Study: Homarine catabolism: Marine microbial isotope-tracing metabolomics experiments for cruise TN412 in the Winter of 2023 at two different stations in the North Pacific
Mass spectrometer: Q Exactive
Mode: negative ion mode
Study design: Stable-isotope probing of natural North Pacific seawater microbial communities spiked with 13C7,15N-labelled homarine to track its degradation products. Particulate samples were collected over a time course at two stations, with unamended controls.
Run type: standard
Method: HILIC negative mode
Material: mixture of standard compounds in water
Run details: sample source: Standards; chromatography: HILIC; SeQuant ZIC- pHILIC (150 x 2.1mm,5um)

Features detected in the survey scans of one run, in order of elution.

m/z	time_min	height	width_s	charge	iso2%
190.009	8.25	7.8e4	13	-	-
61.004	8.25	6.4e4	25	-	-
212.236	8.25	5.4e4	7	-	-
102.984	8.27	1.2e5	7	-	-
110.035	8.28	2.6e5	12	-	-
150.030	8.30	6.5e4	31	-	-
117.045	8.30	6.0e4	6	-	-
176.082	8.30	4.1e4	6	-	-
89.013	8.31	1.6e5	5	-	-
216.089	8.31	1.1e5	5	-	-
351.056	8.31	6.0e4	13	-	-
228.089	8.31	5.9e4	30	-	-
142.040	8.31	5.5e4	16	-	-
200.057	8.31	4.8e4	9	-	-
312.012	8.33	5.9e4	10	-	-
103.028	8.35	8.2e4	17	-	-
289.093	8.36	9.3e4	26	-	-
239.140	8.36	6.3e4	4	-	-
289.056	8.38	1.9e5	14	-	-
84.027	8.38	4.9e4	9	-	-
105.045	8.41	4.6e5	18	-	-
150.066	8.41	3.5e5	20	-	-
66.009	8.41	3.0e5	6	-	-
116.024	8.41	1.4e5	6	-	-
210.078	8.41	8.6e4	24	-	-
120.019	8.41	7.9e4	12	-	-
204.089	8.41	7.2e4	8	-	-
191.057	8.41	5.8e4	9	-	-
435.013	8.41	5.4e4	14	-	-
395.020	8.42	8.5e4	14	-	-
268.070	8.42	4.0e4	9	-	-
329.048	8.44	1.1e5	13	-	-
121.059	8.45	5.2e4	13	-	-
130.086	8.47	4.3e4	20	-	-
61.001	8.48	3.2e5	17	-	-
84.044	8.50	7.4e4	32	-	-
94.040	8.50	5.0e4	10	-	-
237.089	8.50	4.1e4	27	-	-
61.036	8.51	7.1e4	36	-	-
168.027	8.51	4.6e4	21	-	-
125.071	8.53	4.1e4	6	-	-
122.035	8.54	2.9e5	42	-	-
185.083	8.54	9.0e4	17	-	-
506.832	8.54	4.8e4	30	-	-
116.034	8.56	9.8e4	41	-	-
211.073	8.56	5.8e4	17	-	-
239.140	8.56	5.4e4	26	-	-
136.039	8.59	1.1e5	12	-	-
154.050	8.59	8.2e4	14	-	-
61.017	8.62	1.6e5	9	-	-
105.045	8.64	4.4e5	7	-	-
121.051	8.64	4.4e5	19	1	-
171.067	8.64	3.2e5	32	-	-
133.051	8.64	3.1e5	19	-	-
157.051	8.64	2.5e5	19	-	-
159.067	8.64	2.5e5	19	-	-
144.056	8.64	1.8e5	18	-	-
172.062	8.64	1.5e5	41	-	-
198.078	8.64	1.2e5	17	-	-
108.056	8.64	1.2e5	20	-	-
202.073	8.64	1.0e5	36	-	-
119.060	8.64	9.3e4	42	-	-
160.062	8.64	7.9e4	14	-	-
188.057	8.64	6.6e4	24	-	-
169.051	8.64	6.1e4	17	-	-
272.019	8.64	4.8e4	22	-	-
112.039	8.64	4.6e4	29	-	-
200.057	8.64	4.2e4	15	-	-
283.630	8.64	4.1e4	62	-	-
136.051	8.65	4.0e5	19	-	-
107.043	8.65	3.0e5	19	1	-
110.035	8.65	2.9e5	40	-	-
147.067	8.65	2.4e5	19	-	-
124.051	8.65	2.2e5	22	-	-
90.009	8.65	1.8e5	19	-	-
138.066	8.65	1.8e5	19	-	-
121.040	8.65	1.3e5	22	-	-
69.008	8.65	1.1e5	5	-	-
184.062	8.65	7.7e4	22	-	-
166.062	8.65	7.7e4	6	-	-
158.072	8.65	6.7e4	50	-	-
151.062	8.65	6.3e4	32	-	-
147.030	8.65	5.7e4	17	-	-
96.969	8.65	4.5e4	28	-	-
137.046	8.65	4.5e4	21	-	-
72.008	8.65	4.3e4	18	-	-
140.046	8.67	6.2e4	11	-	-
268.925	8.67	5.9e4	33	-	-
84.027	8.67	4.8e4	31	-	-
171.138	8.67	4.1e4	17	-	-
264.109	8.68	7.4e4	18	-	-
194.905	8.68	6.5e4	24	-	-
212.236	8.68	6.2e4	19	-	-
235.121	8.68	5.8e4	82	-	-
196.062	8.68	5.4e4	21	-	-
135.970	8.68	5.1e4	62	-	-
146.965	8.70	9.2e4	19	-	-
94.004	8.70	5.7e4	9	-	-
149.054	8.70	4.3e4	13	-	-
105.045	8.72	3.9e5	11	-	-
173.083	8.72	1.3e5	21	-	-
179.057	8.72	4.0e4	22	-	-
312.012	8.73	6.8e4	30	-	-
123.019	8.73	6.3e4	51	-	-
418.866	8.73	4.4e4	18	-	-
294.904	8.75	2.3e5	47	-	-
334.897	8.75	2.2e5	36	-	-
400.868	8.75	2.0e5	35	-	-
72.992	8.75	4.8e4	15	-	-
154.061	8.75	4.5e4	8	-	-
312.902	8.77	5.2e4	36	-	-
89.023	8.78	4.3e5	10	-	-
377.983	8.78	5.5e4	38	-	-
347.886	8.78	4.5e4	28	-	-
178.062	8.78	4.4e4	22	-	-
440.861	8.80	6.1e4	37	-	-
76.969	8.83	4.9e5	281	-	-
100.985	8.83	4.9e5	73	-	-
172.957	8.83	1.9e5	34	-	-
138.030	8.83	5.8e4	51	-	-
148.112	8.83	4.7e4	59	-	-
61.036	8.84	5.9e4	7	-	-
228.089	8.87	7.8e4	14	-	-
158.046	8.87	7.3e4	46	-	-
147.030	8.87	6.3e4	17	-	-
123.067	8.87	5.5e4	21	-	-
169.051	8.87	4.8e4	22	-	-
151.050	8.87	4.1e4	17	-	-
157.011	8.87	4.0e4	8	-	-
97.065	8.89	5.4e4	24	-	-
417.976	8.92	4.0e4	19	-	-
148.062	8.94	5.7e4	17	-	-
188.057	8.94	5.7e4	18	-	-
77.968	8.94	4.9e4	43	-	-
110.024	8.96	4.9e4	20	-	-
121.059	8.96	4.3e4	24	-	-
102.055	8.97	3.0e5	14	-	-
72.008	8.97	4.7e4	25	-	-
107.049	8.97	4.1e4	21	-	-
82.029	8.99	4.0e5	21	-	-
66.008	8.99	3.3e5	14	-	-
65.997	8.99	2.6e5	14	-	-
111.055	8.99	2.5e5	21	-	-
99.019	8.99	1.6e5	14	-	-
76.987	8.99	1.5e5	4	-	-
134.071	8.99	1.4e5	19	-	-
98.035	8.99	7.4e4	48	-	-
151.062	8.99	5.7e4	15	-	-
94.040	8.99	4.8e4	24	-	-
199.073	8.99	4.6e4	27	-	-
131.043	8.99	4.1e4	8	-	-
76.003	8.99	3.9e4	12	-	-
159.017	9.02	9.5e4	9	-	-
193.073	9.02	5.2e4	18	-	-
117.045	9.02	4.7e4	44	-	-
196.062	9.03	6.0e4	11	-	-
237.089	9.03	4.3e4	9	-	-
201.089	9.03	4.1e4	25	-	-
211.912	9.05	5.8e4	17	-	-
61.017	9.06	4.0e5	5	-	-
131.035	9.06	3.9e5	21	-	-
173.083	9.06	1.4e5	21	-	-
156.056	9.06	9.0e4	7	-	-
210.078	9.06	7.2e4	20	-	-
95.060	9.06	6.9e4	17	-	-
191.057	9.06	5.7e4	21	-	-
176.046	9.06	4.5e4	17	-	-
122.054	9.06	4.4e4	12	-	-
212.236	9.06	4.4e4	5	-	-
163.062	9.08	4.0e5	19	-	-
107.043	9.08	3.3e5	17	-	-
175.062	9.08	2.1e5	19	-	-
189.078	9.08	1.6e5	18	-	-
108.019	9.09	1.7e5	15	-	-
92.032	9.09	8.4e4	12	-	-
138.019	9.09	6.3e4	9	-	-
243.100	9.09	4.4e4	13	-	-
199.062	9.09	4.0e4	7	-	-
179.057	9.11	4.2e4	21	-	-
155.035	9.12	4.2e4	18	-	-
87.044	9.14	2.5e5	29	-	-
61.027	9.14	6.7e4	25	-	-
111.005	9.15	5.7e4	14	-	-
184.822	9.17	4.1e4	4	-	-
142.916	9.18	4.3e5	9	-	-
61.017	9.18	3.7e5	10	-	-
182.824	9.18	7.1e4	7	-	-
163.896	9.18	5.9e4	9	-	-
117.074	9.18	4.3e4	9	-	-
140.918	9.20	3.7e5	11	-	-
61.001	9.20	3.3e5	6	-	-
211.912	9.20	7.1e4	4	-	-
76.969	9.21	4.9e5	25	-	-
61.017	9.21	3.5e5	5	-	-
214.081	9.21	1.4e5	5	-	-
78.966	9.21	5.4e4	233	-	-
216.970	9.21	4.4e4	15	-	-
212.236	9.21	4.0e4	19	-	-
150.066	9.23	4.9e5	5	-	-
123.055	9.23	4.6e5	5	-	-
90.009	9.23	4.4e5	4	-	-
294.904	9.23	4.3e5	4	-	-
108.019	9.23	4.1e5	4	-	-
124.051	9.23	4.1e5	5	-	-
162.066	9.23	4.1e5	4	-	-
200.094	9.23	3.9e5	4	-	-
173.083	9.23	3.9e5	4	-	-
186.078	9.23	3.8e5	4	-	-
95.024	9.23	3.5e5	6	-	-
177.078	9.23	3.5e5	4	-	-
189.078	9.23	3.4e5	4	-	-
172.062	9.23	3.4e5	4	-	-
160.062	9.23	3.2e5	3	-	-
198.078	9.23	3.2e5	4	-	-
149.046	9.23	3.1e5	4	-	-
202.073	9.23	3.1e5	4	-	-
334.897	9.23	2.9e5	4	-	-
138.066	9.23	2.9e5	5	-	-
144.056	9.23	2.8e5	4	-	-
108.056	9.23	2.8e5	4	-	-
225.089	9.23	2.5e5	5	-	-
98.024	9.23	2.4e5	10	-	-
110.035	9.23	2.4e5	6	-	-
134.071	9.23	2.3e5	5	-	-
184.062	9.23	2.3e5	3	-	-
161.046	9.23	2.3e5	5	-	-
100.039	9.23	2.2e5	4	-	-
156.942	9.23	2.2e5	5	-	-
93.008	9.23	2.2e5	5	-	-
187.062	9.23	2.2e5	5	-	-
119.024	9.23	2.1e5	4	-	-
67.029	9.23	2.1e5	5	-	-
97.040	9.23	2.1e5	5	-	-
133.040	9.23	2.1e5	4	-	-
174.078	9.23	2.0e5	5	-	-
84.019	9.23	2.0e5	5	-	-
201.078	9.23	2.0e5	5	-	-
185.083	9.23	2.0e5	4	-	-
125.035	9.23	1.9e5	4	-	-
139.050	9.23	1.9e5	5	-	-
94.040	9.23	1.9e5	3	-	-
158.046	9.23	1.9e5	3	-	-
160.051	9.23	1.9e5	4	-	-
96.056	9.23	1.8e5	6	-	-
104.024	9.23	1.8e5	3	-	-
190.073	9.23	1.8e5	5	-	-
216.089	9.23	1.8e5	4	-	-
161.082	9.23	1.7e5	4	-	-
135.055	9.23	1.7e5	4	-	-
158.072	9.23	1.7e5	4	-	-
173.046	9.23	1.6e5	5	-	-
191.093	9.23	1.6e5	7	-	-
116.024	9.23	1.5e5	6	-	-
174.067	9.23	1.5e5	4	-	-
162.078	9.23	1.5e5	5	-	-
152.046	9.23	1.5e5	4	-	-
156.056	9.23	1.4e5	4	-	-
151.062	9.23	1.4e5	4	-	-
94.003	9.23	1.4e5	4	-	-
165.077	9.23	1.4e5	5	-	-
164.082	9.23	1.3e5	4	-	-
178.062	9.23	1.3e5	3	-	-
96.008	9.23	1.3e5	5	-	-
135.030	9.23	1.3e5	3	-	-
199.073	9.23	1.2e5	4	-	-
128.034	9.23	1.2e5	6	-	-
183.067	9.23	1.2e5	5	-	-
210.078	9.23	1.2e5	3	-	-
230.105	9.23	1.1e5	3	-	-
164.046	9.23	1.1e5	5	-	-
148.062	9.23	1.1e5	4	-	-
137.046	9.23	1.1e5	3	-	-
176.082	9.23	1.0e5	5	-	-
203.093	9.23	1.0e5	9	-	-
141.066	9.23	1.0e5	6	-	-
204.089	9.23	9.7e4	3	-	-
143.035	9.23	9.6e4	4	-	-
150.030	9.23	9.5e4	5	-	-
169.051	9.23	9.4e4	4	-	-
127.050	9.23	9.0e4	12	-	-
79.029	9.23	9.0e4	5	-	-
155.035	9.23	8.9e4	5	-	-
188.093	9.23	8.8e4	5	-	-
185.046	9.23	8.7e4	4	-	-
205.073	9.23	8.6e4	5	-	-
243.100	9.23	8.4e4	3	-	-
117.045	9.23	8.2e4	5	-	-
87.008	9.23	7.9e4	10	-	-
119.035	9.23	7.7e4	8	-	-
237.089	9.23	7.7e4	4	-	-
239.105	9.23	7.7e4	10	-	-
158.035	9.23	7.6e4	5	-	-
95.060	9.23	7.5e4	8	-	-
115.029	9.23	7.2e4	30	-	-
110.024	9.23	6.5e4	9	-	-
141.055	9.23	6.3e4	6	-	-
125.071	9.23	6.1e4	8	-	-
242.104	9.23	5.8e4	6	-	-
138.030	9.23	4.9e4	11	-	-
165.041	9.23	4.6e4	31	-	-
68.024	9.23	4.3e4	10	-	-
273.098	9.27	4.6e4	10	-	-
61.036	9.29	6.5e4	47	-	-
170.996	9.30	8.0e4	53	-	-
61.004	9.32	6.9e4	12	-	-
214.080	9.36	1.5e5	97	-	-
61.027	9.36	6.7e4	34	-	-
212.018	9.36	5.1e4	59	-	-
340.000	9.36	4.1e4	9	-	-
61.017	9.40	3.0e5	4	-	-
146.965	9.43	7.7e4	25	-	-
173.957	9.43	4.0e4	5	-	-
312.012	9.44	4.8e4	25	-	-
289.093	9.46	2.2e5	14	1	-
103.998	9.46	4.7e4	34	-	-
230.105	9.46	4.1e4	8	-	-
234.106	9.47	4.3e4	15	-	-
172.070	9.47	4.3e4	10	-	-
107.049	9.47	4.2e4	6	-	-
272.019	9.47	4.0e4	26	-	-
133.051	9.50	4.3e5	9	-	-
135.067	9.50	2.3e5	5	-	-
200.094	9.50	1.5e5	4	-	-
400.868	9.50	1.2e5	23	-	-
84.019	9.50	1.1e5	7	-	-
134.046	9.50	9.0e4	5	-	-
98.035	9.50	7.9e4	8	-	-
115.029	9.50	5.1e4	13	-	-
112.039	9.50	4.4e4	7	-	-
109.051	9.50	4.4e4	7	-	-
268.925	9.50	4.4e4	14	-	-
77.968	9.50	4.3e4	29	-	-
328.880	9.52	4.9e4	14	-	-
72.008	9.52	4.3e4	16	-	-
352.895	9.52	4.2e4	16	-	-
233.103	9.55	4.0e5	16	-	-
116.047	9.55	1.8e5	12	-	-
418.867	9.55	5.2e4	18	-	-
61.004	9.59	5.6e4	22	-	-
135.067	9.61	2.1e5	4	-	-
119.024	9.61	1.4e5	5	-	-
211.912	9.61	5.8e4	6	-	-
117.045	9.61	4.7e4	20	-	-
61.017	9.63	3.9e5	9	-	-
377.983	9.63	4.6e4	22	-	-
251.101	9.67	4.5e4	6	-	-
76.003	9.67	4.4e4	10	-	-
163.062	9.69	4.5e5	10	1	-
133.051	9.69	4.4e5	5	-	-
148.051	9.69	4.2e5	27	-	-
118.040	9.69	4.0e5	8	-	-
157.051	9.69	3.9e5	5	-	-
136.051	9.69	3.8e5	28	-	-
134.035	9.69	3.6e5	19	-	-
122.035	9.69	3.4e5	11	-	-
107.043	9.69	3.1e5	34	-	-
147.067	9.69	3.0e5	5	-	-
66.008	9.69	2.7e5	7	-	-
173.082	9.69	2.4e5	4	-	-
135.067	9.69	2.3e5	4	-	-
166.957	9.69	2.1e5	4	-	-
172.062	9.69	1.9e5	7	-	-
200.094	9.69	1.9e5	4	-	-
177.077	9.69	1.9e5	6	-	-
189.078	9.69	1.8e5	5	-	-
108.019	9.69	1.7e5	7	-	-
202.073	9.69	1.4e5	6	-	-
198.078	9.69	1.4e5	15	-	-
225.089	9.69	1.2e5	6	-	-
216.089	9.69	1.1e5	7	-	-
183.067	9.69	9.7e4	14	-	-
178.061	9.69	8.3e4	6	-	-
158.046	9.69	8.2e4	11	-	-
228.089	9.69	7.8e4	7	-	-
243.100	9.69	7.0e4	8	-	-
94.040	9.69	6.4e4	16	-	-
142.040	9.69	6.4e4	51	-	-
148.062	9.69	6.3e4	11	-	-
151.050	9.69	5.8e4	13	-	-
188.057	9.69	5.8e4	7	-	-
199.062	9.69	5.6e4	7	-	-
188.093	9.69	5.6e4	7	-	-
109.051	9.69	5.5e4	7	-	-
152.034	9.69	5.3e4	9	-	-
239.105	9.69	5.0e4	14	-	-
112.039	9.69	4.9e4	5	-	-
205.073	9.69	4.7e4	8	-	-
115.029	9.69	4.4e4	13	-	-
172.051	9.69	4.1e4	9	-	-
74.993	9.70	4.7e5	45	-	-
131.035	9.70	4.3e5	8	-	-
150.066	9.70	2.8e5	27	-	-
162.066	9.70	2.0e5	5	-	-
186.078	9.70	1.9e5	13	-	-
213.074	9.70	1.7e5	13	-	-
161.082	9.70	1.2e5	4	-	-
160.062	9.70	1.1e5	7	-	-
176.082	9.70	5.1e4	29	-	-
187.073	9.70	3.9e4	9	-	-
191.057	9.70	3.9e4	24	-	-
